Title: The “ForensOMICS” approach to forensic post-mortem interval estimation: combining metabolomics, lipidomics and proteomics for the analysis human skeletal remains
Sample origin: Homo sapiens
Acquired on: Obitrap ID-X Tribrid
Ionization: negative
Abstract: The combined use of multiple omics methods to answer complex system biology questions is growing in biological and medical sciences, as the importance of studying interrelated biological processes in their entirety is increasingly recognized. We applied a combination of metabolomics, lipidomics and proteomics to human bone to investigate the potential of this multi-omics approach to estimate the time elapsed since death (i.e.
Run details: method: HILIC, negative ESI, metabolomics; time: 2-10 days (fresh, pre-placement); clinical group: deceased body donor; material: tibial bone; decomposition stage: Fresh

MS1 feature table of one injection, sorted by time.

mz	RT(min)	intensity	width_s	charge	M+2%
569.335	2.88	2.2e5	10	1	-
405.266	2.88	2.0e5	8	-	-
368.245	2.88	1.8e5	9	-	-
477.321	2.88	1.7e5	6	1	-
1037.708	2.88	1.5e5	9	-	-
705.492	2.88	1.4e5	10	1	-
718.472	2.88	1.3e5	10	1	-
859.589	2.88	1.3e5	11	1	-
723.465	2.88	1.3e5	9	-	-
618.384	2.88	1.3e5	7	-	-
1033.677	2.88	1.2e5	6	-	-
848.593	2.88	1.1e5	40	-	-
674.447	2.88	1.1e5	10	-	-
590.279	2.88	1.1e5	5	1	-
494.358	2.88	1.0e5	12	-	-
715.455	2.88	1.0e5	11	-	-
527.288	2.88	1.0e5	9	1	-
395.264	2.88	9.9e4	10	-	-
805.543	2.88	9.6e4	12	-	-
721.449	2.88	9.1e4	7	1	-
784.563	2.88	8.5e4	13	-	-
740.459	2.88	8.2e4	8	-	-
537.320	2.88	8.2e4	8	-	-
455.248	2.88	8.2e4	16	-	-
903.578	2.88	7.9e4	10	-	-
379.177	2.88	7.6e4	5	-	-
893.593	2.88	7.5e4	9	-	-
793.543	2.88	7.5e4	36	-	-
469.127	2.88	7.1e4	10	-	-
751.496	2.88	7.1e4	13	-	-
606.322	2.88	6.9e4	17	-	-
947.565	2.88	6.9e4	6	-	-
647.427	2.88	6.8e4	5	-	-
758.468	2.88	6.7e4	11	-	-
779.527	2.88	6.6e4	9	-	-
687.425	2.88	6.1e4	9	-	-
757.469	2.88	6.0e4	10	-	-
684.424	2.88	5.9e4	13	-	-
751.533	2.88	5.9e4	21	-	-
1011.687	2.88	5.7e4	11	-	-
467.301	2.88	5.6e4	9	-	-
750.518	2.88	5.4e4	9	-	-
683.154	2.88	5.3e4	3	-	-
747.465	2.88	5.2e4	6	-	-
973.580	2.88	5.1e4	6	-	-
803.528	2.88	5.0e4	7	-	-
737.481	2.88	4.6e4	6	-	-
706.459	2.88	4.6e4	5	-	-
541.372	2.88	4.5e4	7	-	-
441.279	2.88	4.5e4	7	-	-
770.546	2.88	4.4e4	10	-	-
966.692	2.88	3.9e4	12	-	-
755.451	2.88	3.9e4	10	-	-
570.399	2.89	2.4e5	7	1	-
716.457	2.89	1.7e5	8	-	-
744.489	2.89	1.6e5	9	-	-
727.607	2.89	1.6e5	6	-	-
863.584	2.89	1.4e5	16	-	-
439.282	2.89	1.4e5	7	-	-
697.447	2.89	1.2e5	10	-	-
483.326	2.89	1.2e5	10	1	-
689.437	2.89	1.1e5	6	1	-
808.562	2.89	1.1e5	13	-	-
617.381	2.89	8.8e4	10	-	-
587.389	2.89	8.3e4	7	-	-
895.648	2.89	8.1e4	11	1	-
725.518	2.89	8.1e4	8	1	-
739.459	2.89	7.7e4	8	-	-
841.601	2.89	6.7e4	4	-	-
1025.668	2.89	6.7e4	11	1	-
775.533	2.89	6.1e4	7	-	-
545.367	2.89	6.0e4	8	-	-
740.536	2.89	5.8e4	12	-	-
714.442	2.89	5.7e4	16	-	-
560.369	2.89	5.6e4	5	-	-
691.448	2.89	5.5e4	7	-	-
639.410	2.89	5.2e4	4	-	-
567.086	2.89	4.9e4	6	-	-
922.587	2.89	4.7e4	7	-	-
1050.672	2.89	4.5e4	8	-	-
797.538	2.89	4.5e4	6	-	-
759.485	2.89	4.2e4	9	-	-
615.166	2.89	4.1e4	6	-	-
1104.969	2.89	4.1e4	4	-	-
644.400	2.90	9.9e4	7	-	-
580.383	2.90	7.9e4	7	-	-
900.601	2.90	5.4e4	5	-	-
703.481	2.91	1.8e5	9	1	-
673.445	2.91	1.7e5	10	-	-
390.890	2.91	5.9e4	22	-	-
713.440	2.91	5.7e4	10	-	-
387.285	2.91	5.4e4	5	-	-
732.441	2.91	5.0e4	13	-	-
474.316	2.91	4.8e4	6	-	-
688.426	2.91	4.5e4	10	-	-
760.483	2.91	4.2e4	10	-	-
1008.660	2.91	4.0e4	6	-	-
360.266	2.92	2.0e5	5	1	30
458.877	2.92	4.9e4	17	-	-
547.179	2.92	4.4e4	4	-	-
